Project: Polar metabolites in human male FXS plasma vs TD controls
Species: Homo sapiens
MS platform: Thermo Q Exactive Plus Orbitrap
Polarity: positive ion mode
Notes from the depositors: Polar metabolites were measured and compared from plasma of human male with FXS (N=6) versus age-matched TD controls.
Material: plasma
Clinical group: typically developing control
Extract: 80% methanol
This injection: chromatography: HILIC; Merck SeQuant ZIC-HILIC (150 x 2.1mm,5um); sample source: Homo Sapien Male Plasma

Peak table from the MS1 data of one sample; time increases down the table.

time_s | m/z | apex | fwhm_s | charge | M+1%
304 | 173.128 | 2.8e5 | 31 | - | -
304 | 149.071 | 2.3e5 | 282 | - | -
304 | 160.097 | 2.0e5 | 21 | - | -
304 | 232.040 | 1.9e5 | 29 | - | -
304 | 152.070 | 1.5e5 | 33 | - | -
304 | 182.103 | 1.3e5 | 13 | - | -
304 | 130.097 | 1.1e5 | 27 | - | -
304 | 149.082 | 8.1e4 | 34 | - | -
304 | 184.052 | 7.9e4 | 24 | - | -
304 | 138.043 | 7.3e4 | 9 | - | -
305 | 150.077 | 3.2e5 | 13 | - | -
305 | 170.092 | 9.2e4 | 36 | - | -
305 | 197.092 | 8.1e4 | 56 | - | -
305 | 268.186 | 6.8e4 | 19 | - | -
305 | 195.088 | 6.6e4 | 21 | - | -
305 | 136.056 | 5.4e4 | 13 | - | -
305 | 237.123 | 5.4e4 | 13 | - | -
305 | 257.258 | 5.2e4 | 26 | - | -
306 | 172.097 | 1.8e5 | 17 | - | -
306 | 175.002 | 1.4e5 | 16 | - | -
306 | 252.048 | 8.4e4 | 24 | - | -
306 | 138.091 | 4.9e4 | 27 | - | -
306 | 196.108 | 4.9e4 | 29 | - | -
306 | 127.039 | 4.3e4 | 9 | - | -
308 | 128.954 | 1.2e5 | 16 | - | -
308 | 119.049 | 8.1e4 | 27 | - | -
308 | 89.071 | 8.1e4 | 51 | - | -
308 | 174.112 | 5.6e4 | 13 | - | -
308 | 71.061 | 5.6e4 | 9 | - | -
308 | 257.113 | 4.3e4 | 13 | - | -
309 | 200.176 | 1.8e5 | 11 | - | -
309 | 180.102 | 9.3e4 | 26 | - | -
309 | 202.108 | 7.2e4 | 24 | - | -
309 | 161.071 | 5.7e4 | 17 | - | -
309 | 203.139 | 5.4e4 | 9 | - | -
311 | 258.125 | 1.4e5 | 20 | - | -
311 | 163.086 | 1.2e5 | 40 | - | -
311 | 212.139 | 1.1e5 | 44 | - | -
311 | 255.243 | 7.3e4 | 34 | - | -
311 | 175.098 | 6.8e4 | 16 | - | -
311 | 84.056 | 6.4e4 | 7 | - | -
311 | 203.102 | 6.3e4 | 20 | - | -
312 | 120.102 | 1.8e5 | 40 | - | -
312 | 217.118 | 1.5e5 | 17 | - | -
312 | 140.070 | 9.1e4 | 37 | - | -
312 | 140.126 | 6.9e4 | 19 | - | -
314 | 132.095 | 7.9e4 | 16 | - | -
314 | 117.139 | 5.2e4 | 14 | - | -
314 | 200.139 | 4.8e4 | 7 | - | -
315 | 192.065 | 3.0e5 | 17 | - | -
315 | 144.094 | 1.4e5 | 17 | - | -
316 | 144.096 | 3.3e5 | 9 | - | -
316 | 129.139 | 1.9e5 | 27 | - | -
316 | 149.128 | 1.1e5 | 50 | - | -
316 | 181.039 | 1.0e5 | 17 | - | -
316 | 144.120 | 6.9e4 | 16 | - | -
316 | 167.101 | 6.1e4 | 26 | - | -
316 | 180.129 | 5.6e4 | 16 | - | -
318 | 102.055 | 1.6e5 | 69 | - | -
318 | 291.106 | 1.2e5 | 16 | - | -
318 | 184.068 | 1.2e5 | 17 | - | -
318 | 178.053 | 1.1e5 | 14 | - | -
319 | 94.065 | 2.1e5 | 24 | - | -
319 | 226.118 | 1.6e5 | 26 | - | -
319 | 386.166 | 1.0e5 | 11 | - | -
319 | 230.150 | 9.6e4 | 46 | - | -
319 | 177.138 | 6.6e4 | 20 | - | -
319 | 286.128 | 6.0e4 | 14 | - | -
319 | 325.152 | 5.7e4 | 6 | - | -
319 | 171.145 | 4.5e4 | 9 | - | -
321 | 434.157 | 3.6e5 | 16 | 1 | 23
321 | 107.061 | 1.7e5 | 54 | - | -
321 | 153.102 | 1.4e5 | 171 | - | -
321 | 136.076 | 1.3e5 | 20 | - | -
321 | 107.967 | 1.3e5 | 13 | - | -
321 | 165.062 | 1.1e5 | 21 | - | -
321 | 179.081 | 8.5e4 | 40 | - | -
321 | 175.086 | 8.4e4 | 30 | - | -
321 | 247.201 | 7.3e4 | 11 | - | -
321 | 130.106 | 7.2e4 | 36 | - | -
321 | 209.128 | 6.6e4 | 27 | - | -
321 | 216.170 | 5.9e4 | 17 | - | -
321 | 147.063 | 5.3e4 | 11 | - | -
321 | 128.107 | 5.3e4 | 16 | - | -
321 | 183.079 | 4.8e4 | 11 | - | -
322 | 221.092 | 1.5e5 | 16 | - | -
322 | 216.084 | 1.2e5 | 14 | - | -
322 | 319.054 | 8.3e4 | 10 | - | -
322 | 202.155 | 6.7e4 | 16 | - | -
322 | 161.071 | 6.4e4 | 11 | - | -
322 | 111.044 | 6.1e4 | 33 | - | -
324 | 175.108 | 3.5e5 | 13 | - | -
324 | 85.029 | 3.0e5 | 6 | - | -
324 | 132.097 | 1.8e5 | 17 | - | -
324 | 210.079 | 1.6e5 | 27 | - | -
324 | 140.013 | 1.2e5 | 20 | - | -
324 | 186.076 | 9.6e4 | 30 | - | -
324 | 381.079 | 8.4e4 | 27 | - | -
324 | 759.571 | 7.8e4 | 19 | - | -
324 | 268.186 | 6.7e4 | 10 | - | -
